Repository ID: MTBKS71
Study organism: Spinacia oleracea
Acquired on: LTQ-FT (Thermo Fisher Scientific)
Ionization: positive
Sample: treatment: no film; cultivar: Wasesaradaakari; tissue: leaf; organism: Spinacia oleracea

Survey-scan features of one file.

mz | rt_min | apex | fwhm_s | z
308.001 | 47.30 | 2.1e4 | 20 | -
1105.687 | 47.30 | 1.2e4 | 21 | -
502.600 | 47.30 | 1.0e4 | 37 | -
236.184 | 47.33 | 2.2e4 | 23 | -
614.283 | 47.33 | 1.6e4 | 12 | -
789.789 | 47.33 | 1.5e4 | 29 | -
394.905 | 47.33 | 9.4e3 | 46 | -
1071.571 | 47.39 | 9.9e3 | 19 | 3
1268.720 | 47.39 | 8.4e3 | 42 | -
789.802 | 47.43 | 1.2e4 | 33 | -
1268.219 | 47.43 | 1.2e4 | 60 | -
921.430 | 47.43 | 9.4e3 | 21 | -
541.616 | 47.43 | 7.5e3 | 23 | -
368.584 | 47.43 | 7.4e3 | 15 | -
614.311 | 47.46 | 8.4e3 | 13 | -
552.881 | 47.46 | 7.3e3 | 15 | -
789.830 | 47.46 | 7.2e3 | 8 | -
236.184 | 47.49 | 2.3e4 | 7 | -
614.295 | 47.49 | 1.6e4 | 21 | -
691.079 | 47.49 | 1.6e4 | 37 | -
394.908 | 47.49 | 1.0e4 | 19 | -
1105.707 | 47.52 | 1.0e4 | 17 | -
308.001 | 47.58 | 2.6e4 | 19 | -
350.117 | 47.58 | 1.7e4 | 13 | 1
614.276 | 47.68 | 1.7e4 | 19 | -
425.272 | 47.68 | 1.1e4 | 17 | -
502.590 | 47.68 | 1.1e4 | 28 | -
460.711 | 47.68 | 9.6e3 | 38 | -
541.283 | 47.71 | 2.2e4 | 69 | -
691.057 | 47.71 | 1.9e4 | 19 | -
353.269 | 47.77 | 1.0e4 | 9 | -
236.184 | 47.84 | 2.0e4 | 19 | -
394.893 | 47.84 | 1.1e4 | 9 | -
691.047 | 47.90 | 1.7e4 | 13 | -
614.268 | 47.90 | 1.5e4 | 15 | -
789.773 | 47.90 | 1.5e4 | 21 | -
552.847 | 47.90 | 1.4e4 | 26 | -
1105.670 | 47.90 | 1.3e4 | 35 | -
921.392 | 47.90 | 1.1e4 | 19 | -
394.890 | 47.90 | 1.0e4 | 20 | -
502.584 | 47.90 | 1.0e4 | 13 | -
460.704 | 47.90 | 9.3e3 | 13 | -
425.266 | 47.93 | 8.8e3 | 15 | -
789.798 | 47.99 | 1.4e4 | 14 | -
460.725 | 47.99 | 1.2e4 | 18 | -
1382.078 | 48.02 | 1.1e4 | 37 | -
1184.170 | 48.08 | 2.4e4 | 69 | 2
691.071 | 48.08 | 1.8e4 | 11 | -
614.285 | 48.08 | 1.6e4 | 14 | -
552.864 | 48.08 | 1.4e4 | 62 | -
1097.622 | 48.08 | 1.0e4 | 67 | -
460.718 | 48.08 | 9.6e3 | 16 | -
394.899 | 48.08 | 9.4e3 | 9 | -
368.581 | 48.08 | 8.3e3 | 22 | -
789.784 | 48.11 | 1.4e4 | 37 | -
1382.103 | 48.11 | 1.2e4 | 24 | -
502.600 | 48.11 | 1.1e4 | 20 | -
425.281 | 48.11 | 1.0e4 | 20 | -
552.852 | 48.11 | 1.0e4 | 20 | -
921.422 | 48.11 | 9.4e3 | 26 | -
311.995 | 48.11 | 9.1e3 | 68 | -
425.275 | 48.11 | 8.6e3 | 11 | -
309.998 | 48.14 | 2.9e4 | 80 | -
307.227 | 48.14 | 7.7e3 | 24 | -
583.416 | 48.17 | 1.7e4 | 18 | 1
764.506 | 48.17 | 1.0e4 | 60 | -
381.036 | 48.17 | 9.7e3 | 50 | -
1100.905 | 48.23 | 7.6e3 | 36 | -
691.094 | 48.26 | 2.0e4 | 18 | -
1125.542 | 48.26 | 1.6e4 | 45 | -
834.575 | 48.26 | 1.4e4 | 34 | -
425.293 | 48.26 | 1.2e4 | 20 | -
814.635 | 48.26 | 8.5e3 | 38 | -
1101.642 | 48.26 | 7.9e3 | 247 | -
909.560 | 48.29 | 1.3e4 | 31 | 1
335.259 | 48.29 | 1.2e4 | 40 | -
691.109 | 48.32 | 1.9e4 | 7 | -
614.321 | 48.32 | 1.8e4 | 7 | -
789.839 | 48.32 | 1.6e4 | 7 | -
1041.783 | 48.32 | 1.5e4 | 41 | 1
394.926 | 48.32 | 1.1e4 | 15 | -
792.565 | 48.32 | 1.1e4 | 33 | 1
1382.187 | 48.32 | 1.0e4 | 5 | -
1105.751 | 48.32 | 1.0e4 | 18 | -
425.303 | 48.32 | 9.0e3 | 7 | -
786.466 | 48.32 | 7.5e3 | 44 | -
1124.538 | 48.35 | 2.4e4 | 45 | -
1183.668 | 48.35 | 2.2e4 | 66 | -
1096.618 | 48.35 | 1.5e4 | 60 | -
789.821 | 48.35 | 1.4e4 | 11 | -
780.556 | 48.35 | 1.3e4 | 45 | -
460.734 | 48.35 | 1.2e4 | 7 | -
307.227 | 48.35 | 1.0e4 | 20 | -
552.888 | 48.35 | 9.0e3 | 13 | -
1126.536 | 48.35 | 8.5e3 | 45 | 1
835.579 | 48.35 | 8.5e3 | 27 | -
729.496 | 48.38 | 2.6e4 | 42 | 1
614.301 | 48.38 | 2.1e4 | 53 | -
806.544 | 48.38 | 1.9e4 | 40 | 1
552.871 | 48.38 | 1.8e4 | 27 | -
502.612 | 48.38 | 1.2e4 | 33 | -
790.115 | 48.38 | 8.3e3 | 51 | -
308.001 | 48.42 | 2.9e4 | 53 | -
691.084 | 48.42 | 2.1e4 | 40 | -
789.808 | 48.42 | 1.7e4 | 34 | -
921.430 | 48.42 | 1.4e4 | 55 | -
460.725 | 48.42 | 1.3e4 | 64 | -
425.284 | 48.42 | 1.1e4 | 46 | -
368.585 | 48.42 | 9.6e3 | 36 | -
848.590 | 48.42 | 8.1e3 | 42 | -
1358.794 | 48.45 | 1.0e4 | 49 | 1
817.560 | 48.48 | 2.8e4 | 49 | 1
1122.541 | 48.48 | 2.2e4 | 49 | 1
1497.019 | 48.48 | 1.9e4 | 36 | -
779.552 | 48.51 | 2.4e4 | 45 | -
614.285 | 48.51 | 2.2e4 | 16 | -
552.858 | 48.51 | 1.7e4 | 11 | -
1382.110 | 48.51 | 1.3e4 | 27 | -
394.902 | 48.51 | 1.2e4 | 16 | -
394.907 | 48.51 | 1.2e4 | 12 | -
921.417 | 48.51 | 1.2e4 | 11 | -
425.278 | 48.51 | 1.2e4 | 18 | -
502.599 | 48.51 | 1.2e4 | 9 | -
460.717 | 48.51 | 1.1e4 | 20 | -
552.847 | 48.51 | 7.9e3 | 11 | -
785.462 | 48.54 | 1.3e4 | 65 | -
808.627 | 48.56 | 1.0e4 | 23 | 1
311.995 | 48.56 | 8.8e3 | 29 | -
368.574 | 48.56 | 8.6e3 | 7 | -
378.030 | 48.56 | 7.2e3 | 43 | -
769.488 | 48.62 | 2.6e4 | 66 | 1
309.998 | 48.62 | 2.5e4 | 15 | -
1185.173 | 48.62 | 1.4e4 | 29 | -
921.443 | 48.62 | 8.0e3 | 18 | -
750.516 | 48.62 | 7.2e3 | 14 | -
350.118 | 48.65 | 1.2e4 | 25 | -
425.290 | 48.68 | 1.1e4 | 14 | -
394.911 | 48.68 | 1.0e4 | 25 | -
308.001 | 48.71 | 2.6e4 | 20 | -
1242.841 | 48.71 | 1.2e4 | 22 | 1
789.446 | 48.71 | 7.6e3 | 49 | -
614.291 | 48.78 | 1.6e4 | 15 | -
311.995 | 48.84 | 7.7e3 | 26 | -
541.282 | 48.87 | 1.4e4 | 27 | -
789.819 | 48.87 | 1.1e4 | 17 | -
381.036 | 48.87 | 9.2e3 | 46 | -
614.331 | 48.90 | 1.5e4 | 7 | -
614.312 | 48.93 | 1.4e4 | 11 | -
552.886 | 48.93 | 1.2e4 | 9 | -
1105.742 | 48.93 | 8.7e3 | 7 | -
695.466 | 48.96 | 9.7e3 | 108 | -
308.001 | 48.99 | 2.6e4 | 9 | -
236.184 | 49.02 | 2.1e4 | 22 | -
691.035 | 49.11 | 1.1e4 | 11 | -
1104.617 | 49.11 | 9.1e3 | 46 | 1
394.886 | 49.11 | 8.3e3 | 7 | -
502.576 | 49.11 | 7.7e3 | 9 | -
497.344 | 49.14 | 3.0e4 | 49 | 1
311.995 | 49.14 | 7.9e3 | 15 | -
614.263 | 49.20 | 1.2e4 | 22 | -
541.282 | 49.23 | 1.6e4 | 35 | -
552.847 | 49.23 | 1.2e4 | 24 | -
409.274 | 49.26 | 9.7e3 | 15 | -
425.271 | 49.26 | 9.3e3 | 45 | -
691.083 | 49.29 | 1.4e4 | 11 | -
614.297 | 49.29 | 1.3e4 | 13 | -
789.807 | 49.29 | 1.1e4 | 11 | -
552.868 | 49.29 | 1.0e4 | 13 | -
921.432 | 49.29 | 7.4e3 | 18 | -
236.184 | 49.42 | 1.8e4 | 11 | -
614.277 | 49.42 | 1.6e4 | 47 | -
552.851 | 49.42 | 1.4e4 | 35 | -
502.593 | 49.42 | 9.7e3 | 18 | -
460.710 | 49.42 | 9.2e3 | 53 | -
1382.083 | 49.45 | 1.0e4 | 48 | -
394.895 | 49.45 | 9.4e3 | 39 | -
921.407 | 49.45 | 8.9e3 | 32 | -
1067.239 | 49.51 | 1.4e4 | 13 | -
1066.238 | 49.51 | 9.2e3 | 15 | 3
768.565 | 49.51 | 8.3e3 | 33 | -
691.070 | 49.54 | 1.5e4 | 21 | -
614.286 | 49.54 | 1.4e4 | 37 | -
789.787 | 49.54 | 1.2e4 | 42 | -
1067.574 | 49.54 | 1.0e4 | 13 | -
502.600 | 49.54 | 8.9e3 | 50 | -
460.715 | 49.54 | 8.8e3 | 23 | -
1066.906 | 49.57 | 1.9e4 | 15 | 1
879.746 | 49.57 | 1.2e4 | 65 | -
541.283 | 49.60 | 1.3e4 | 59 | -
752.561 | 49.60 | 9.4e3 | 108 | -
309.998 | 49.64 | 2.3e4 | 30 | -
236.184 | 49.64 | 1.9e4 | 28 | -
617.422 | 49.70 | 7.4e3 | 26 | -
350.117 | 49.73 | 1.8e4 | 65 | -
599.411 | 49.76 | 1.5e4 | 36 | 1
463.132 | 49.76 | 1.4e4 | 9 | -
615.406 | 49.79 | 1.8e4 | 34 | 1
311.995 | 49.82 | 1.0e4 | 56 | -
789.798 | 49.82 | 8.1e3 | 15 | -
308.001 | 49.85 | 2.7e4 | 69 | 1
